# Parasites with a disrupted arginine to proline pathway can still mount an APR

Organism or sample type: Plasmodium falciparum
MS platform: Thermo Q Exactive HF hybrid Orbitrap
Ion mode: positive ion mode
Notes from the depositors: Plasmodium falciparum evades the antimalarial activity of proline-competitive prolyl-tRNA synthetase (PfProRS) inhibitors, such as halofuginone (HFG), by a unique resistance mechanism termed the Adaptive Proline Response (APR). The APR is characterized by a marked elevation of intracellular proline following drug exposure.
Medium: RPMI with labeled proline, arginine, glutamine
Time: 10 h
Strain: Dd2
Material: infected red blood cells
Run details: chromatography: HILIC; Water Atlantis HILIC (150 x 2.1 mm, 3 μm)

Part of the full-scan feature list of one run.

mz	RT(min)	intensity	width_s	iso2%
197.154	6.74	4.1e5	4	-
87.623	6.75	1.1e6	4	-
87.175	6.75	6.3e5	4	-
84.508	6.75	2.6e6	1	-
730.573	6.75	1.0e6	3	14
84.619	6.77	2.7e6	2	-
196.169	6.77	1.9e6	2	-
86.065	6.77	4.2e5	4	-
770.567	6.77	1.0e6	5	-
84.731	6.77	8.5e5	4	-
764.593	6.77	6.1e5	3	-
87.623	6.78	5.3e5	2	-
84.620	6.79	2.6e6	4	-
190.144	6.79	2.0e6	4	-
190.146	6.79	1.5e6	4	-
190.395	6.79	9.3e5	4	-
761.545	6.79	7.7e5	4	-
190.397	6.79	6.9e5	4	-
84.619	6.79	3.2e6	2	-
84.732	6.79	8.1e5	1	-
84.731	6.79	8.1e5	4	-
84.284	6.81	1.8e6	3	-
744.552	6.81	3.5e6	4	-
184.073	6.81	3.5e6	10	-
84.395	6.81	8.3e5	4	-
761.626	6.81	6.3e5	3	-
82.950	6.81	6.1e5	4	-
189.640	6.81	5.0e5	5	-
84.060	6.81	4.0e5	4	-
84.284	6.82	1.8e6	4	-
196.169	6.82	1.7e6	3	-
81.617	6.82	1.6e6	2	-
754.535	6.82	1.5e6	7	-
750.590	6.82	5.1e5	4	-
186.221	6.82	3.8e6	2	-
81.393	6.83	1.7e6	4	-
198.185	6.83	2.6e6	4	-
749.587	6.84	2.3e6	4	-
81.618	6.84	1.6e6	4	-
81.729	6.84	1.2e6	3	-
81.729	6.84	7.6e5	3	-
742.536	6.84	7.6e5	5	-
81.505	6.84	7.2e5	4	-
183.643	6.84	5.0e5	3	-
81.505	6.84	4.8e5	4	-
183.136	6.84	4.5e5	4	-
718.536	6.85	3.8e6	3	-
81.617	6.85	2.6e6	3	-
183.640	6.85	6.5e5	4	-
728.520	6.85	2.5e6	4	-
774.563	6.86	7.9e5	7	-
78.503	6.87	6.5e5	3	-
163.133	6.87	8.3e5	6	-
702.505	6.87	8.1e5	3	-
101.071	6.87	6.6e5	4	-
74.096	6.87	4.9e5	4	-
258.169	6.87	4.7e5	5	-
216.085	6.88	9.3e5	7	-
141.000	6.88	6.3e5	9	-
763.592	6.88	6.9e5	6	-
100.075	6.89	2.7e6	5	-
128.131	6.89	8.5e5	1	-
726.503	6.89	4.5e5	4	-
322.237	6.89	4.3e5	6	-
692.521	6.89	1.5e6	3	10
690.505	6.89	4.4e5	4	-
173.130	6.90	1.6e6	1	-
166.086	6.90	1.3e6	1	-
100.075	6.91	2.6e6	2	-
143.118	6.91	4.2e5	6	-
196.169	6.91	2.9e6	3	-
124.087	6.91	2.5e6	6	-
163.133	6.91	8.9e5	2	-
778.594	6.91	8.4e5	3	12
166.086	6.92	2.1e6	2	-
776.578	6.92	1.4e6	4	-
120.081	6.92	6.4e5	3	-
678.505	6.92	2.5e6	3	9
676.489	6.92	7.1e5	4	-
196.169	6.93	2.8e6	1	-
127.125	6.93	1.9e6	2	2
182.985	6.93	5.5e5	1	-
166.086	6.94	1.5e6	2	-
74.096	6.94	7.1e5	4	-
100.075	6.95	2.6e6	3	-
101.071	6.95	9.0e5	4	-
187.225	6.96	8.7e5	7	-
138.128	6.96	4.5e5	6	-
196.169	6.96	2.8e6	2	-
218.100	6.96	4.2e5	4	-
158.027	6.97	1.6e6	5	-
216.085	6.97	8.9e5	7	-
100.075	6.98	2.5e6	3	-
128.131	6.99	3.0e6	2	-
118.065	6.99	5.9e5	12	-
198.185	7.00	3.9e6	4	-
101.071	7.00	9.7e5	3	-
84.508	7.00	6.7e5	2	-
84.508	7.00	4.2e5	4	-
196.169	7.00	2.8e6	2	-
